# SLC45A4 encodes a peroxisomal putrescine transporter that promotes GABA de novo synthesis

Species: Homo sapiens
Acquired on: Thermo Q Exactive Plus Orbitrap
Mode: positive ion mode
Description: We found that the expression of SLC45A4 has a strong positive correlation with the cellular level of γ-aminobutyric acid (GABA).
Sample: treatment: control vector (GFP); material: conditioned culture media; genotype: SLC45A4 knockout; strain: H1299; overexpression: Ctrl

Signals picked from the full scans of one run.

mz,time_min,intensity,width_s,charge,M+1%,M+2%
151.087,13.96,4.9e4,172,-,-,-
143.118,13.96,7.1e4,160,-,-,-
181.134,13.96,5.1e4,139,-,-,-
250.058,13.96,4.2e4,11,-,-,-
338.108,13.97,4.6e4,7,-,-,-
302.269,13.98,4.5e4,16,-,-,-
296.171,13.99,4.7e4,6,-,-,-
328.212,13.99,4.4e4,20,-,-,-
227.212,13.99,4.4e4,30,-,-,-
226.034,13.99,8.8e4,152,-,-,-
433.284,13.99,4.4e4,19,-,-,-
113.054,14.02,4.5e4,10,-,-,-
222.149,14.07,4.6e4,149,-,-,-
200.201,14.10,4.2e4,19,-,-,-
309.218,14.12,4.9e4,14,-,-,-
179.128,14.13,4.5e4,6,-,-,-
241.148,14.14,4.3e4,33,-,-,-
184.118,14.14,4.4e4,11,-,-,-
473.302,14.15,4.4e4,5,-,-,-
650.396,14.17,4.5e4,4,-,-,-
266.174,14.17,4.2e4,4,-,-,-
185.165,14.20,5.1e4,117,-,-,-
338.108,14.23,4.4e4,8,-,-,-
209.139,14.27,6.2e4,154,-,-,-
327.201,14.27,4.5e4,73,-,-,-
226.165,14.29,4.2e4,30,-,-,-
433.284,14.29,4.2e4,8,-,-,-
264.145,14.30,4.5e4,19,-,-,-
241.050,14.37,4.3e4,20,-,-,-
240.885,14.40,6.4e4,115,-,-,-
310.222,14.47,4.4e4,28,-,-,-
182.139,14.47,4.4e4,31,-,-,-
178.881,14.48,4.5e4,33,-,-,-
163.907,14.48,4.4e4,28,-,-,-
414.270,14.52,4.7e4,62,-,-,-
724.470,14.52,4.5e4,20,-,-,-
335.182,14.52,5.6e4,104,-,-,-
244.227,14.52,4.5e4,21,-,-,-
241.148,14.61,4.4e4,13,-,-,-
503.330,14.63,4.5e4,13,-,-,-
